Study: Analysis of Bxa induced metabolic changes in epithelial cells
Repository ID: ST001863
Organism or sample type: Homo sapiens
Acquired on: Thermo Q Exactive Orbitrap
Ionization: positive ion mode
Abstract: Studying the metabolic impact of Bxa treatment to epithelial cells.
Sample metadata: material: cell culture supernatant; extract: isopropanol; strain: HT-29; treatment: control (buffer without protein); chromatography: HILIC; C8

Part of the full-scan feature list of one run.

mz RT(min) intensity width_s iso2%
175.144 10.44 5.6e5 5 -
198.185 10.48 3.1e5 2 -
175.119 10.48 2.9e5 3 -
198.185 10.52 3.0e5 3 -
125.986 10.52 2.3e5 2 -
343.145 10.55 7.1e5 17 -
280.092 10.57 1.1e6 4 1
258.110 10.58 2.7e6 4 1
175.119 10.58 2.3e5 3 -
198.185 10.58 3.1e5 3 -
175.119 10.61 2.1e5 12 -
125.986 10.63 2.6e5 7 -
198.185 10.66 3.3e5 5 -
125.986 10.76 2.5e5 138 -
198.185 10.77 3.5e5 10 -
198.185 10.95 3.7e5 7 -
198.185 11.10 3.6e5 10 -
198.185 11.17 3.5e5 2 -
118.086 11.17 2.8e5 11 -
198.185 11.23 3.6e5 2 -
198.185 11.29 3.7e5 5 -
198.185 11.39 3.6e5 8 -
189.160 11.41 1.0e6 2 -
189.160 11.44 1.5e6 5 1
198.185 11.50 3.7e5 4 -
198.185 11.57 3.6e5 3 -
118.086 11.57 2.5e5 3 -
198.185 11.68 3.8e5 15 -
198.185 11.86 3.6e5 2 -
198.185 11.91 3.7e5 3 -
198.185 11.93 3.6e5 2 -
198.185 11.99 3.7e5 3 -
198.185 12.03 3.8e5 3 -
198.185 12.09 3.7e5 3 -
198.185 12.23 3.8e5 10 -
198.185 12.36 3.9e5 9 -
198.185 12.52 3.8e5 11 -
196.170 12.62 2.8e5 129 -
198.185 12.72 3.9e5 9 -
198.185 12.90 3.8e5 11 -
198.185 12.94 4.0e5 7 -
141.959 12.99 2.1e5 7 -
141.959 13.04 2.1e5 4 -
198.185 13.12 3.8e5 9 -
141.959 13.21 2.2e5 6 -
198.185 13.22 3.8e5 17 -
118.086 13.23 2.5e5 3 -
118.086 13.35 2.3e5 3 -
141.959 13.38 2.1e5 4 -
141.959 13.42 2.2e5 2 -
118.086 13.49 2.6e5 42 -
141.959 13.49 2.1e5 5 -
141.959 13.53 2.1e5 2 -
141.959 13.57 2.2e5 5 -
198.185 13.68 3.8e5 17 -
141.959 13.76 2.3e5 10 -
141.959 13.81 2.2e5 4 -
198.185 13.82 3.8e5 11 -
198.185 13.95 3.8e5 1 -
196.170 14.00 2.9e5 87 -
141.959 14.00 2.3e5 7 -
198.185 14.00 3.9e5 10 -
118.086 14.06 2.4e5 1 -
118.086 14.09 2.4e5 8 -
141.959 14.20 2.3e5 13 -
118.086 14.22 2.3e5 3 -
141.959 14.27 2.3e5 3 -
141.959 14.31 2.2e5 1 -
196.170 14.34 2.9e5 34 -
141.959 14.38 2.4e5 5 -
198.185 14.40 3.9e5 35 -
118.086 14.41 2.5e5 21 -
141.959 14.43 2.4e5 2 -
141.959 14.46 2.4e5 3 -
141.959 14.51 2.4e5 4 -
203.081 14.54 9.5e5 1 -
202.078 14.54 2.6e5 1 -
118.086 14.58 2.3e5 3 -
141.959 14.63 2.5e5 8 -
118.086 14.74 2.5e5 2 -
198.185 14.74 3.8e5 6 -
196.170 14.75 2.8e5 63 -
118.086 14.77 2.4e5 3 -
141.959 14.78 2.3e5 7 -
141.959 14.80 2.4e5 2 -
118.086 14.85 2.4e5 6 -
141.959 14.90 2.4e5 7 -
198.185 14.92 3.8e5 9 -
198.185 15.00 3.8e5 9 -
118.086 15.02 2.6e5 14 -
141.959 15.04 2.4e5 8 -
141.959 15.10 2.4e5 6 -
198.185 15.18 3.9e5 11 -
118.086 15.19 2.4e5 11 -
141.959 15.22 2.4e5 2 -
141.959 15.25 2.4e5 3 -
141.959 15.29 2.4e5 2 -
198.185 15.35 3.8e5 5 -
141.959 15.36 2.5e5 2 -
141.959 15.37 2.4e5 3 -
141.959 15.44 2.4e5 7 -
118.086 15.47 2.3e5 7 -
118.086 15.51 2.4e5 3 -
118.086 15.55 2.4e5 16 -
198.185 15.64 3.7e5 3 -
141.959 15.65 2.5e5 3 -
141.959 15.71 2.5e5 2 -
198.185 15.74 3.7e5 4 -
141.959 15.85 2.5e5 11 -
118.086 15.88 2.3e5 6 -
198.185 15.90 3.6e5 12 -
